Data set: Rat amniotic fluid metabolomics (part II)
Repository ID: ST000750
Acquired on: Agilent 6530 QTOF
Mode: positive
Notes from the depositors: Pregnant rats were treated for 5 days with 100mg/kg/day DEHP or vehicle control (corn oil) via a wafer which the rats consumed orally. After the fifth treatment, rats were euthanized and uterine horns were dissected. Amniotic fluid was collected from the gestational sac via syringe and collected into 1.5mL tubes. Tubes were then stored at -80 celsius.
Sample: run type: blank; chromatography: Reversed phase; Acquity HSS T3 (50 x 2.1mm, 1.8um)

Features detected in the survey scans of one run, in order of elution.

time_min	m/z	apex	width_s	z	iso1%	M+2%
23.46	882.757	1.2e4	13	1	43	17
23.46	577.481	6.2e3	10	-	-	-
23.46	677.479	7.2e3	7	1	59	-
23.46	169.986	5.6e3	44	-	-	-
23.46	147.954	5.3e3	48	-	-	-
23.46	185.111	5.1e3	11	-	-	-
23.46	369.253	4.5e3	4	-	-	-
23.46	187.985	3.8e3	10	-	-	-
23.47	806.566	1.2e4	13	1	54	-
23.47	116.986	1.1e4	63	-	-	-
23.47	808.582	8.1e3	16	-	-	-
23.47	830.566	7.9e3	10	1	52	-
23.47	188.918	4.3e3	16	-	-	-
23.47	602.479	4.0e3	12	-	-	-
23.47	878.727	3.9e3	13	1	67	-
23.47	721.525	3.7e3	8	-	-	-
23.48	140.995	2.6e4	48	-	-	-
23.48	176.953	6.6e3	16	-	-	-
23.48	633.857	4.8e3	4	-	-	-
23.48	214.918	4.3e3	21	-	-	-
23.48	736.530	3.9e3	4	1	53	-
23.48	929.752	3.7e3	13	-	-	-
23.49	141.962	9.6e3	49	-	-	-
23.49	694.521	9.0e3	3	1	49	18
23.49	98.962	7.5e3	31	-	-	-
23.49	115.958	3.9e3	21	-	-	-
23.49	159.983	3.9e3	28	-	-	-
23.50	167.013	2.3e4	50	1	9	-
23.50	568.428	2.3e4	6	1	48	14
23.50	671.573	1.9e4	13	1	55	-
23.50	881.756	1.8e4	13	-	-	-
23.50	840.572	1.3e4	4	1	48	24
23.50	653.470	1.1e4	12	-	-	-
23.50	907.772	9.2e3	14	1	65	28
23.50	851.705	8.8e3	6	-	-	-
23.50	818.586	8.3e3	4	1	48	-
23.50	133.931	5.8e3	15	-	-	-
23.50	673.549	5.5e3	4	1	38	-
23.50	337.107	5.0e3	16	-	-	-
23.50	139.987	4.5e3	22	-	-	-
23.50	724.496	4.2e3	4	-	-	-
23.50	901.723	4.0e3	14	1	69	-
23.50	702.508	3.7e3	3	-	-	-
23.51	174.957	1.0e4	15	-	-	-
23.51	142.991	1.0e4	39	-	-	-
23.51	877.725	5.9e3	14	-	-	-
23.51	158.012	5.7e3	49	-	-	-
23.51	173.961	5.0e3	67	-	-	-
23.51	479.372	1.1e4	3	1	26	-
23.51	679.492	8.7e3	6	1	50	-
23.51	870.584	5.5e3	3	-	-	-
23.51	589.418	4.7e3	6	-	-	-
23.51	135.927	3.9e3	15	-	-	-
23.52	687.545	9.3e3	4	1	55	-
23.52	709.524	7.5e3	4	1	49	-
23.52	363.250	7.2e3	5	2	43	-
23.52	378.255	7.0e3	4	2	49	-
23.52	717.551	6.7e3	4	1	49	-
23.52	739.537	4.7e3	4	-	-	-
23.52	882.550	3.7e3	4	-	-	-
23.53	445.369	2.1e4	3	1	36	11
23.53	101.965	1.2e4	48	-	-	-
23.53	271.680	7.7e3	4	2	38	-
23.53	461.362	7.5e3	4	1	40	25
23.53	185.989	6.0e3	40	-	-	-
23.53	834.582	5.8e3	6	-	-	-
23.53	947.728	5.8e3	3	1	64	29
23.53	506.363	5.2e3	5	-	-	-
23.53	886.551	4.9e3	4	1	58	-
23.53	892.566	4.6e3	4	1	55	-
23.53	251.168	4.5e3	3	-	-	-
23.53	579.447	4.1e3	5	-	-	-
23.53	856.580	4.0e3	6	1	50	-
23.53	651.444	3.9e3	6	-	-	-
23.53	822.065	3.9e3	3	-	-	-
23.53	651.960	3.5e3	3	-	-	-
23.54	784.587	1.7e4	4	1	47	-
23.54	804.584	1.4e4	3	-	-	-
23.54	832.582	1.4e4	11	-	-	-
23.54	411.768	7.1e3	9	2	51	-
23.54	805.571	5.6e3	3	-	-	-
23.55	129.979	7.8e3	50	-	-	-
23.55	810.597	6.6e3	12	1	51	-
23.55	144.976	4.6e3	40	-	-	-
23.55	467.352	4.3e3	3	-	-	-
23.55	809.586	4.2e3	10	-	-	-
23.56	127.956	7.5e3	15	-	-	-
23.56	182.972	4.7e3	40	-	-	-
23.56	424.774	4.6e3	11	-	-	-
23.56	833.584	8.2e3	6	-	-	-
23.56	615.463	6.6e3	3	-	-	-
23.56	127.980	5.5e3	15	-	-	-
23.56	585.416	4.4e3	3	-	-	-
23.57	444.775	1.0e4	8	2	59	-
23.57	614.452	8.3e3	3	-	-	-
23.57	592.469	7.9e3	4	1	42	-
23.57	340.357	6.0e3	3	-	-	-
23.57	315.712	5.1e3	3	-	-	-
23.58	827.597	1.0e4	17	-	-	-
23.59	766.520	4.9e3	6	-	-	-
